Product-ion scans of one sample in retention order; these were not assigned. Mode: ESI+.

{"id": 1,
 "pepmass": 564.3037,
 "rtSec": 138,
 "mz": [136.0719,187.1067,187.1468,188.1098,192.1089,215.1358,216.1424,233.1332,275.0810,350.1735,378.2009,385.9933,430.1917,460.1061,460.7888,486.6844,525.5493,564.3068],
 "intensity": [29,100,56,23,11,31,20,12,11,45,27,11,10,12,10,10,10,47]}

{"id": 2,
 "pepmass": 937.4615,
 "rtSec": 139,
 "mz": [149.9193,195.1174,217.1197,294.1846,314.1710,315.1757,331.1246,395.2276,486.2059,525.2281,607.3375,608.3516,624.3027,659.0524,687.0592,798.7939,799.8976,937.4633],
 "intensity": [8,25,38,53,100,10,16,9,9,8,50,17,25,13,8,8,8,100]}

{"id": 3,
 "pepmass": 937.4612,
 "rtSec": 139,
 "mz": [195.1140,217.1195,260.0894,266.1810,294.1804,314.1734,315.1749,393.1849,489.5860,506.3366,563.4692,607.3437,608.3405,624.3076,625.3113,695.1818,698.0131,937.4636],
 "intensity": [11,41,8,11,37,100,16,9,8,9,8,52,8,15,12,8,9,87]}

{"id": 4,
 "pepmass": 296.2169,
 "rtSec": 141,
 "mz": [87.0419,95.0837,104.0555,115.9578,116.0662,120.0854,140.9878,158.1200,159.0076,166.0869,186.1524,189.0507,212.0767,214.1077,238.1799,256.2716,279.0916,296.2177],
 "intensity": [11,9,16,9,11,13,10,32,9,8,20,8,9,9,15,9,9,100]}

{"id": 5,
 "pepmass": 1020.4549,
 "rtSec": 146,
 "mz": [155.0823,204.0867,213.1242,270.1420,273.1335,301.1349,371.2000,394.1957,402.1797,417.1017,671.3171,785.4621,808.6720,874.3989,875.3967,875.4600,986.2766,1020.4529],
 "intensity": [14,12,53,21,8,23,19,8,7,7,21,7,7,26,11,7,7,100]}

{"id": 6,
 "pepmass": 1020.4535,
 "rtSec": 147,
 "mz": [126.0543,204.0892,213.1253,214.1242,270.1512,301.1284,371.1901,403.1783,504.2090,539.2285,648.2318,648.5045,671.3087,778.0657,874.3992,875.3936,876.4281,1020.4540],
 "intensity": [7,8,38,8,11,13,7,7,11,7,8,7,20,7,20,8,6,100]}

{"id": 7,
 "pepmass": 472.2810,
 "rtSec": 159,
 "mz": [137.0575,138.0625,186.0671,206.1210,221.1174,223.1419,236.1291,266.1870,277.1996,280.0416,284.7110,294.2140,295.1891,307.2115,325.2324,407.1473,457.2724,472.2856],
 "intensity": [9,7,6,8,7,9,24,7,10,9,7,12,7,13,9,8,7,100]}

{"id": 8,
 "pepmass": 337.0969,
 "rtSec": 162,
 "mz": [101.0592,102.0389,115.0990,117.0405,118.0896,128.0757,142.1244,149.0730,151.0695,205.1030,207.0968,227.9644,279.1278,282.9015,284.0271,317.1479,318.1595,335.1997],
 "intensity": [17,18,17,17,17,19,27,17,16,100,41,16,15,19,16,32,21,19]}

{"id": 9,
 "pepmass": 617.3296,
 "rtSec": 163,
 "mz": [185.9528,212.9157,243.9393,245.9395,246.9232,267.9396,274.9360,287.9459,289.9503,290.9314,329.9562,331.9525,351.9633,393.9721,455.9929,540.0147,558.0237,617.3324],
 "intensity": [26,29,47,72,31,31,41,64,30,24,24,38,37,35,27,85,32,100]}

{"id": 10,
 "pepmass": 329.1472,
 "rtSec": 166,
 "mz": [116.0712,117.0725,132.0392,136.1153,149.0559,157.0832,189.0551,211.9821,219.1373,231.0267,245.0602,257.1586,268.0284,287.0338,318.0486,327.1370,327.1728,329.1485],
 "intensity": [8,8,8,8,16,11,7,10,7,8,7,8,7,8,9,11,12,100]}

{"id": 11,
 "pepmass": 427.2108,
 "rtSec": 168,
 "mz": [108.0863,139.0622,141.1076,159.0932,172.1002,221.0289,254.0960,297.1142,303.1339,305.1234,319.9539,335.1375,341.1350,349.0656,375.2161,386.8787,425.1995,427.2105],
 "intensity": [8,10,8,12,15,8,9,8,100,9,8,9,8,8,8,8,19,93]}

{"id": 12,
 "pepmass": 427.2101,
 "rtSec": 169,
 "mz": [127.0633,139.0629,195.1182,230.1057,256.1183,259.1379,267.1689,286.1393,302.1271,303.1345,304.1402,305.1339,398.4359,425.1570,425.1942,427.2097],
 "intensity": [4,6,4,7,5,4,5,4,7,100,28,6,4,5,23,98]}

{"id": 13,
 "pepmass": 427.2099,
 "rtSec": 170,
 "mz": [244.1225,258.1361,303.1345,304.1395,305.1453,425.1404,425.1971,427.2107],
 "intensity": [4,9,100,21,5,5,44,81]}

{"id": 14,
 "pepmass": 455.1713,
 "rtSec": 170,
 "mz": [90.9779,136.0781,148.0139,152.1078,160.0949,164.0723,165.0905,191.0768,203.0822,269.1982,271.0798,297.0620,314.0917,332.0984,333.1035,335.1348,453.2023,453.3771],
 "intensity": [7,7,11,8,9,29,17,7,10,8,8,11,13,100,12,8,20,12]}

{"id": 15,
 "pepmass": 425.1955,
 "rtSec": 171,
 "mz": [139.0647,171.0550,171.0893,173.1094,199.0995,229.0578,251.0312,270.0975,287.1154,303.1335,303.1742,304.0980,304.1393,307.1924,425.1941],
 "intensity": [14,5,5,11,4,6,4,4,7,100,6,5,30,5,69]}

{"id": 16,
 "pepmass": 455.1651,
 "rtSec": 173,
 "mz": [118.0894,160.0640,164.0713,191.0788,235.0175,247.9380,249.1649,286.0958,314.0968,332.1005,333.1015,336.0226,339.0795,358.1752,378.1655,381.9795,404.1532,422.2118],
 "intensity": [14,11,24,16,11,11,15,11,23,100,19,11,15,12,13,11,12,11]}

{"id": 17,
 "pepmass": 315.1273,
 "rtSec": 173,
 "mz": [92.8868,97.0625,105.0335,109.1004,135.1166,136.0701,149.0595,150.0698,160.0126,208.9022,210.9214,219.1650,223.0032,251.2402,269.1252,279.0186,301.1778,313.1548],
 "intensity": [8,6,15,7,7,8,100,14,7,7,7,6,6,6,7,6,7,9]}

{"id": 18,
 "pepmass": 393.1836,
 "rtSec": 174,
 "mz": [83.0509,122.0635,129.1019,133.0637,144.0647,182.0514,186.1118,209.0834,226.1255,238.0516,251.1287,256.9885,271.0092,271.1190,271.1569,272.1233,391.1877,393.1837],
 "intensity": [12,12,10,11,18,12,10,11,20,12,12,10,11,64,10,10,10,100]}

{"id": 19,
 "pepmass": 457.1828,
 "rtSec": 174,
 "mz": [136.0777,148.0630,164.0735,166.0881,173.1042,204.1460,211.0740,249.1585,281.7102,286.0972,304.1449,314.0971,332.1002,333.0988,341.0264,387.8836,388.1941,443.2106],
 "intensity": [12,9,9,13,7,7,9,9,7,14,7,27,100,10,8,12,8,8]}

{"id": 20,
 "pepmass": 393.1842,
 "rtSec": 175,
 "mz": [138.0533,157.9698,173.1344,182.0833,199.0977,208.0991,211.1046,212.1093,226.1208,245.0920,271.1215,272.1293,273.1339,322.9445,324.1493,359.1582,391.2089,393.1794],
 "intensity": [8,10,9,10,10,9,12,20,16,9,100,29,9,11,8,10,9,49]}

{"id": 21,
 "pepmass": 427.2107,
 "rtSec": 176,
 "mz": [122.0588,139.0630,180.1028,244.1222,286.1287,301.1574,302.1509,303.1331,304.0335,304.1397,313.1664,346.1677,362.1465,374.7246,425.1609,425.1982,425.2764,427.2105],
 "intensity": [8,82,25,10,5,100,19,41,5,45,5,5,5,7,6,7,5,47]}

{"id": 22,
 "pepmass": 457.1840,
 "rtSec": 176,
 "mz": [127.1471,136.0755,164.0695,172.0871,173.1291,179.0098,219.0620,228.1745,234.1389,243.0877,272.0746,277.1569,314.0858,332.1001,333.1030,346.1336,399.0989,428.0444],
 "intensity": [6,18,16,11,9,5,7,5,6,6,7,7,14,100,14,6,6,6]}

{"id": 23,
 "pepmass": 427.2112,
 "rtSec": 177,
 "mz": [139.0635,140.0655,160.9997,166.0826,180.1027,185.0795,227.0914,245.0890,258.1301,259.1344,281.1393,301.1156,301.1557,302.1593,303.1353,304.1391,425.2053,427.2118],
 "intensity": [100,11,6,6,27,5,6,7,6,6,7,6,69,19,66,44,7,99]}

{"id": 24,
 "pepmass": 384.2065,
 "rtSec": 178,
 "mz": [125.0354,181.1260,191.9306,195.0135,220.1250,237.1587,259.1301,260.0450,260.1289,261.1376,269.0503,283.9480,299.0093,312.0349,320.6652,375.6520,382.1845,384.2030],
 "intensity": [6,7,8,10,10,12,10,10,100,18,7,9,8,7,8,11,15,50]}

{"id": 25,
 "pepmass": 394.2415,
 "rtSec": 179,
 "mz": [129.1061,135.0591,142.1178,164.0713,180.1003,197.0814,212.1069,229.1596,266.1755,271.1206,272.1242,303.1668,328.6964,350.7275,351.2333,356.4327,385.1624,394.2391],
 "intensity": [10,9,9,15,9,11,17,16,11,100,30,14,39,23,9,10,13,12]}

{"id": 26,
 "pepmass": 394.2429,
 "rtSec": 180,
 "mz": [120.0829,129.1026,157.0949,212.1080,213.1093,226.1280,229.1562,271.0842,271.1211,272.1258,295.1777,328.6959,337.1012,340.0053,348.3662,377.1504,385.2345,394.2423],
 "intensity": [13,14,16,35,17,37,32,13,100,68,11,47,13,12,13,12,12,22]}

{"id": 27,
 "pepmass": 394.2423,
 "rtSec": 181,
 "mz": [88.0376,202.1231,211.1009,212.1111,213.1071,226.1220,229.1511,230.1248,271.1231,272.1284,273.1306,280.1689,328.6847,346.1511,350.6964,350.9809,351.1557,394.2455],
 "intensity": [18,14,12,27,14,27,44,10,100,40,16,16,29,10,11,11,10,16]}

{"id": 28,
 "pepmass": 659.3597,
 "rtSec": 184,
 "mz": [147.0812,157.0612,175.0729,226.1575,229.1090,229.1556,230.1731,246.1068,268.1261,269.0530,305.1449,315.1250,375.1891,376.2176,475.7799,493.2780,497.2840,659.3615],
 "intensity": [15,19,12,18,14,43,13,15,21,13,13,13,14,13,12,29,12,100]}

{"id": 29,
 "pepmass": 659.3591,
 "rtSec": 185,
 "mz": [129.0996,157.0618,159.0779,187.1075,216.1042,226.1573,228.0993,229.1040,229.1587,243.1761,400.2330,414.2451,445.2999,488.2793,493.7859,518.8336,610.3746,659.3537],
 "intensity": [8,8,8,7,6,26,13,11,22,7,7,8,11,7,14,7,7,100]}

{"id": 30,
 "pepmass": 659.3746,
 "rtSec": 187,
 "mz": [128.0830,159.0763,166.0806,181.1003,185.0949,209.0647,215.1484,226.1498,227.1605,229.1575,230.1624,261.1564,269.1410,301.1556,333.1384,453.0178,493.2900,527.5566],
 "intensity": [29,25,32,37,36,35,40,52,28,100,27,26,23,27,62,24,29,26]}

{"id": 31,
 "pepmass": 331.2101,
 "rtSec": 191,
 "mz": [119.0884,120.0784,127.1161,130.0655,144.1194,149.0612,197.0484,208.1326,217.0249,217.0996,263.0819,275.0865,281.1834,281.9528,288.1830,323.1229,329.1969,331.2121],
 "intensity": [3,4,3,3,5,26,6,3,4,4,4,4,3,3,3,3,6,100]}

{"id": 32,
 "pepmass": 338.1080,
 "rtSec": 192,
 "mz": [86.0969,95.0856,113.0632,136.0798,149.0716,163.0414,168.0920,177.0885,188.0147,193.1958,217.0724,218.0487,218.0782,233.0532,269.1171,281.1592,320.3820,338.1082],
 "intensity": [17,9,12,12,14,10,9,10,9,8,9,10,9,8,8,11,10,100]}

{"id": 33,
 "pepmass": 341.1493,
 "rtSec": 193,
 "mz": [99.0434,122.0567,124.0771,136.9360,139.0596,163.0766,217.0687,230.0366,250.9855,271.0790,297.1195,307.1674,309.9358,311.6675,323.1292,325.7354,339.1239,341.1521],
 "intensity": [5,8,4,7,4,10,16,5,4,5,4,6,4,6,5,5,26,100]}

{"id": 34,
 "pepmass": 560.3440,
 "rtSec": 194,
 "mz": [120.0810,181.0661,183.0727,187.1099,188.1170,189.0877,202.0885,205.1520,261.1637,300.1905,345.0709,365.0778,374.2430,393.1452,498.3178,512.7762,558.3206,560.3381],
 "intensity": [33,13,12,100,12,15,12,14,38,33,12,12,18,12,17,13,12,20]}

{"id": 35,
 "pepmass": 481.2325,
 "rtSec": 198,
 "mz": [138.0583,201.1723,206.0833,236.1351,242.1735,257.1412,271.0988,283.1907,337.0166,348.1878,349.7698,360.0771,385.1786,400.1748,416.4531,446.2934,447.2600,481.2359],
 "intensity": [9,9,9,9,9,8,12,8,9,9,8,8,9,9,8,13,8,100]}

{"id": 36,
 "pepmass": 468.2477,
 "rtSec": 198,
 "mz": [120.0637,194.1254,211.1251,225.1428,226.1520,238.1247,251.0840,270.1354,271.1405,285.1604,286.1610,343.1749,344.1726,345.1766,346.1827,465.1951,466.2389,468.2463],
 "intensity": [8,9,15,11,15,11,8,9,10,60,13,8,100,27,8,15,54,63]}

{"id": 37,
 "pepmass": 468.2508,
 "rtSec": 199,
 "mz": [86.0963,211.1209,212.1243,225.1402,269.1327,271.1450,285.1667,286.1670,340.7415,343.1706,344.1754,345.1788,346.1729,350.1293,372.0662,466.2003,466.2419,468.2525],
 "intensity": [7,17,8,12,12,7,22,15,7,22,100,29,6,6,6,17,39,77]}

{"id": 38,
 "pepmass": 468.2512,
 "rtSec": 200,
 "mz": [171.0116,197.1118,211.1252,212.1326,223.1303,225.1399,270.1385,271.1490,283.1454,285.1601,286.1665,300.1820,343.1684,344.1275,344.1746,345.1732,466.2353,468.2517],
 "intensity": [6,6,25,8,6,9,8,7,9,14,8,7,16,7,100,14,33,70]}

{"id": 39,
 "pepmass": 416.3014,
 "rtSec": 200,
 "mz": [113.0984,144.1013,151.1134,164.0715,193.1577,230.0031,250.1700,286.2218,294.1637,299.1391,351.8898,368.2664,369.1430,384.2598,391.0733,398.1571,414.2863,416.3042],
 "intensity": [7,11,7,12,6,7,9,7,12,8,7,7,7,8,6,12,11,100]}

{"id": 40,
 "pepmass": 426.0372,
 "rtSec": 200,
 "mz": [121.0893,138.0860,156.0102,180.1026,181.1095,182.1025,198.0699,199.0123,294.0718,301.0913,303.1701,304.1758,314.8889,316.0690,317.8648,327.0662,329.0311,426.0382],
 "intensity": [16,14,60,100,15,11,11,12,14,11,72,18,10,10,12,14,23,44]}

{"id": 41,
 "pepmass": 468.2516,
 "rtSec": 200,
 "mz": [120.0814,140.0706,166.0865,180.1062,195.0914,211.1267,225.1403,226.1363,271.1468,283.1485,285.1590,343.1666,344.1739,345.1777,412.4265,460.8805,466.2379,468.2520],
 "intensity": [9,7,8,9,8,26,13,6,15,13,28,23,100,19,6,6,43,89]}

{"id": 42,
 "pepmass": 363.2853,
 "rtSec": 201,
 "mz": [138.0906,152.0877,164.0315,166.0809,173.0984,188.0488,208.1015,217.1260,229.0421,231.0844,270.8881,293.2259,307.0876,308.0386,320.0978,330.1888,338.0050,363.2867],
 "intensity": [20,22,20,18,23,20,27,35,20,28,30,22,21,18,25,23,20,100]}

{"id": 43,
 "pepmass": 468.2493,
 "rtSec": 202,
 "mz": [120.0809,138.9320,211.1284,212.1339,274.3092,283.1424,285.1600,286.1726,311.1158,323.0399,335.9591,343.1633,344.1750,345.1769,346.1896,466.2003,466.2382,468.2485],
 "intensity": [5,5,9,5,7,8,42,9,5,7,5,9,100,20,8,6,16,50]}

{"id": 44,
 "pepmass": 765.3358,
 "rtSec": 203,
 "mz": [164.0729,314.1747,331.1674,334.9059,343.1646,436.5268,452.0320,519.1959,520.2010,521.2005,562.9503,577.2622,609.6781,762.3837,763.2645,763.3043,763.3336,765.3347],
 "intensity": [9,7,11,12,11,8,8,100,33,18,8,8,11,8,10,15,17,28]}

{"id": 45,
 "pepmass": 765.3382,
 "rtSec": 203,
 "mz": [113.0704,213.0853,336.1830,343.1685,385.1805,387.3109,459.2022,519.1343,519.1968,520.2020,527.2852,528.1595,529.7559,643.2527,657.3380,762.3166,763.3158,765.3392],
 "intensity": [10,9,7,10,18,12,11,16,100,24,8,8,8,13,8,10,22,88]}

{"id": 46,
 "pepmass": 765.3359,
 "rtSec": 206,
 "mz": [180.1052,210.1143,262.1229,343.1688,344.1783,363.1163,385.1749,409.0908,501.1910,519.1365,519.2015,520.2049,521.2067,627.5591,642.2642,736.2988,763.3326,765.3350],
 "intensity": [8,8,9,22,13,8,12,10,9,13,100,26,9,10,14,8,25,69]}

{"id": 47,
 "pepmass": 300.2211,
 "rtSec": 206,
 "mz": [85.0286,86.0296,116.0563,139.0859,139.1111,148.0758,170.0654,180.1061,190.9447,212.0900,226.1131,240.0069,241.1404,257.2502,263.2397,279.8102,285.1717,300.2189],
 "intensity": [37,13,7,7,32,8,6,11,8,9,7,8,13,6,7,12,7,100]}

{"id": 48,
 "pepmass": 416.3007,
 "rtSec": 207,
 "mz": [116.0751,177.1720,180.1049,186.1188,187.1102,205.1149,249.1691,273.1707,291.1004,294.1368,295.1779,319.1657,320.0797,338.1444,389.1147,412.1045,414.2793,416.3014],
 "intensity": [11,11,11,12,12,11,11,12,10,26,10,14,12,12,11,10,10,100]}

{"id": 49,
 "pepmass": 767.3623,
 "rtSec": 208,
 "mz": [180.0994,239.0419,243.0312,343.1672,344.1658,385.1801,409.0872,421.0613,466.2484,473.1927,483.1562,485.6651,519.1981,520.2062,521.1976,758.9330,764.3179,765.3389],
 "intensity": [10,9,9,40,23,9,9,9,11,14,9,10,100,21,15,10,14,32]}

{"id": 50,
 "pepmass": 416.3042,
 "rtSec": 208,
 "mz": [85.0290,112.0878,121.1005,135.1189,144.1021,153.1102,173.1351,206.0885,225.0811,226.1161,237.1887,244.1139,291.1048,294.1307,368.0077,384.2090,414.2744,416.2995],
 "intensity": [10,6,16,12,11,7,9,7,6,6,8,8,7,12,6,7,10,100]}

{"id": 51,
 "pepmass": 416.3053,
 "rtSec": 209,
 "mz": [81.0672,123.1114,125.0963,141.0743,159.1156,162.1461,183.0727,192.1259,239.1314,240.0829,246.0196,246.9636,265.9971,290.0997,293.1016,302.8134,345.6678,416.3025],
 "intensity": [8,7,7,7,12,7,8,8,8,9,8,7,8,11,11,8,8,100]}

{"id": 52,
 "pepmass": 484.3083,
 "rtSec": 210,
 "mz": [102.0699,165.0680,168.0941,179.0258,183.1223,195.0903,197.1449,211.0889,234.1467,243.0452,284.1537,303.1380,303.1777,330.0356,426.6880,465.1943,481.2523,484.3068],
 "intensity": [9,6,7,8,8,5,8,7,5,8,7,13,7,7,6,6,15,100]}

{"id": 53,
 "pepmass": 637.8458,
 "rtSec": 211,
 "mz": [196.1184,211.1561,226.1201,229.1566,230.1725,240.1156,258.1041,333.1489,345.1494,355.1671,357.1508,452.1857,473.6936,502.2356,517.3129,523.7734,545.3083,584.3226],
 "intensity": [8,11,12,100,8,8,13,8,16,11,10,10,11,9,15,8,8,9]}

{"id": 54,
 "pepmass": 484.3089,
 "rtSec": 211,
 "mz": [108.0915,136.1157,140.0022,177.1355,198.9900,212.1096,240.0963,274.8340,301.1366,334.8975,406.2735,416.8496,419.0901,420.2899,438.2956,464.2984,482.7381,484.3079],
 "intensity": [11,8,8,8,8,9,8,12,9,8,10,8,8,9,17,8,10,100]}

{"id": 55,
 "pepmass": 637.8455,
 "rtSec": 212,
 "mz": [86.1005,120.0794,132.1039,185.1681,213.1589,226.1237,229.1558,230.1603,333.1598,340.1943,345.1474,355.1646,398.2464,500.2879,545.3117,565.3071,583.3122,635.3324],
 "intensity": [14,14,17,8,14,12,100,9,14,11,35,21,9,8,24,9,42,12]}

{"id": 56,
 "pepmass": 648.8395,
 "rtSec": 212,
 "mz": [115.0846,167.0991,180.1009,213.1579,214.1677,223.1020,227.1223,241.1134,299.1410,337.0453,337.1075,344.1624,349.1661,391.0870,399.1690,543.2548,646.9531,648.8452],
 "intensity": [15,13,26,13,10,12,11,17,13,10,100,14,10,10,16,12,11,33]}

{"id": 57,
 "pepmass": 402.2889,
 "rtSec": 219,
 "mz": [127.1144,163.1483,182.0554,214.0650,240.0027,241.0128,243.1191,254.8798,270.1357,276.1391,278.1453,301.1670,326.1425,369.1660,373.9881,383.1336,391.1821,402.2884],
 "intensity": [8,17,8,9,9,7,10,8,9,8,19,9,7,9,8,8,9,100]}

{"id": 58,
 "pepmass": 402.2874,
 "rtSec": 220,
 "mz": [86.0979,95.0581,99.0821,153.1274,164.1505,213.0636,255.1101,260.1383,275.1760,278.1407,303.1730,321.0308,336.0098,337.1387,342.0121,343.1777,400.1755,402.2872],
 "intensity": [15,10,18,14,17,9,9,11,15,45,11,12,14,9,10,14,10,100]}

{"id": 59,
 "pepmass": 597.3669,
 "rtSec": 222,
 "mz": [180.1067,212.1264,339.1705,340.1721,343.1705,344.1682,345.1205,345.1770,346.1446,346.1831,404.1576,409.1556,445.4812,452.2686,593.3174,594.3307,595.0504,595.3438],
 "intensity": [13,17,16,12,20,46,13,35,13,32,14,10,12,16,11,100,13,13]}

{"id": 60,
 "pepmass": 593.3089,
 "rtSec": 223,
 "mz": [343.1682,344.1713,345.1724,466.2364,467.2413,590.3084,591.3207],
 "intensity": [100,29,4,4,4,6,58]}

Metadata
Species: Homo sapiens
MS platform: impact
Sample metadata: clinical group: healthy; time: day 6; material: feces; extract: ethanol-water (9:1); method: C18 reverse phase, ESI positive, Maxis Impact HD
Study: Malawi Legume Study
Keywords: Stool, metabolomics
